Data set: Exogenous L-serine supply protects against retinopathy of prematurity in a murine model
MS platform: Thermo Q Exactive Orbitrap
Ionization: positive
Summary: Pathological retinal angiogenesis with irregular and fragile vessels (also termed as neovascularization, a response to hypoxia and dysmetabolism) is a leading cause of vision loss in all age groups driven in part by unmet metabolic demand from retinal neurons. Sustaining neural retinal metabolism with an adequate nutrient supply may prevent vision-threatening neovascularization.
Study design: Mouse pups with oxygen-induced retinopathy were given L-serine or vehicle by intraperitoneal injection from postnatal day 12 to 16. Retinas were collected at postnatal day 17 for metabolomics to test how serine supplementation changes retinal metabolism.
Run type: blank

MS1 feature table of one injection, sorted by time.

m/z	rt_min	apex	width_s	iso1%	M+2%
121.076	5.17	6.8e3	22	-	-
242.283	5.17	6.1e3	31	-	-
87.092	5.17	5.9e3	16	-	-
242.972	5.17	5.5e3	16	-	-
259.189	5.17	5.5e3	13	-	-
159.157	5.19	5.7e3	31	-	-
297.021	5.22	1.0e4	54	-	-
200.236	5.22	5.5e3	18	-	-
309.226	5.24	8.3e3	23	-	-
122.060	5.24	6.5e3	7	-	-
113.046	5.24	5.6e3	16	-	-
102.066	5.26	2.6e4	7	-	-
117.066	5.26	2.1e4	17	-	-
91.051	5.26	1.8e4	4	-	-
155.092	5.26	1.3e4	14	-	-
139.097	5.26	1.1e4	53	-	-
139.061	5.26	9.2e3	90	-	-
147.076	5.26	9.1e3	20	-	-
161.092	5.26	7.1e3	28	-	-
106.032	5.29	8.5e3	56	-	-
212.164	5.31	7.0e3	58	-	-
89.108	5.31	6.2e3	15	-	-
369.151	5.31	5.9e3	10	-	-
78.358	5.33	6.5e3	25	-	-
156.149	5.35	6.7e3	20	-	-
151.098	5.38	1.5e4	12	-	-
165.077	5.38	1.2e4	27	-	-
150.102	5.38	1.1e4	16	-	-
251.046	5.38	6.2e3	60	-	-
287.236	5.38	5.8e3	15	-	-
198.148	5.38	5.8e3	18	-	-
235.118	5.40	1.5e4	22	-	-
196.884	5.40	9.3e3	41	-	-
83.086	5.40	6.5e3	19	-	-
95.049	5.40	5.8e3	11	-	-
285.297	5.42	3.5e4	253	-	-
140.143	5.42	2.0e4	19	-	-
282.190	5.42	1.1e4	27	-	-
292.120	5.42	9.9e3	110	-	-
179.977	5.42	8.6e3	169	-	-
238.914	5.42	7.3e3	100	-	-
188.127	5.44	1.2e4	29	-	-
222.024	5.44	1.1e4	196	-	-
379.237	5.44	8.7e3	247	-	-
118.032	5.44	8.5e3	147	-	-
156.961	5.44	6.8e3	15	-	-
189.036	5.44	6.1e3	9	-	-
163.122	5.44	6.0e3	27	-	-
145.013	5.47	4.4e4	37	-	-
184.920	5.47	1.6e4	7	-	-
473.319	5.47	1.3e4	29	-	-
184.002	5.47	1.3e4	13	-	-
204.013	5.47	9.5e3	92	-	-
192.944	5.47	8.0e3	11	-	-
224.044	5.47	7.3e3	18	-	-
224.947	5.47	7.2e3	12	-	-
167.025	5.47	6.4e3	34	-	-
107.967	5.49	4.2e4	16	-	-
177.127	5.49	8.2e3	87	-	-
200.127	5.49	7.4e3	30	-	-
410.867	5.49	7.0e3	9	-	-
78.358	5.49	7.0e3	8	-	-
135.101	5.49	6.4e3	37	-	-
202.931	5.49	6.1e3	8	-	-
127.056	5.51	3.4e4	28	-	-
123.941	5.51	1.1e4	16	-	-
126.060	5.51	9.3e3	28	-	-
292.070	5.51	6.7e3	24	-	-
159.047	5.51	6.1e3	24	-	-
167.036	5.51	5.9e3	12	-	-
73.065	5.51	5.7e3	27	-	-
406.872	5.53	3.7e4	9	-	-
408.870	5.53	3.6e4	9	-	-
365.845	5.53	3.0e4	12	-	-
303.915	5.53	2.6e4	12	-	-
202.179	5.53	2.6e4	19	-	-
487.837	5.53	2.5e4	7	-	-
367.844	5.53	2.4e4	12	-	-
184.920	5.53	2.3e4	8	-	-
485.839	5.53	1.9e4	9	-	-
224.948	5.53	1.5e4	9	-	-
353.935	5.53	1.5e4	44	-	-
200.933	5.53	1.5e4	12	-	-
307.918	5.53	1.4e4	9	-	-
245.058	5.53	1.1e4	31	-	-
273.060	5.53	1.0e4	107	-	-
337.912	5.53	8.8e3	12	-	-
275.946	5.53	8.4e3	8	-	-
90.018	5.53	8.3e3	7	-	-
229.117	5.53	8.0e3	13	-	-
90.038	5.53	7.8e3	15	-	-
165.059	5.53	6.4e3	102	-	-
209.153	5.53	5.9e3	41	-	-
177.057	5.53	5.8e3	9	-	-
119.994	5.56	2.0e4	11	-	-
335.914	5.56	1.8e4	12	-	-
270.944	5.56	1.7e4	21	-	-
312.881	5.56	1.2e4	20	-	-
124.112	5.56	1.1e4	51	-	-
314.879	5.56	8.0e3	17	-	-
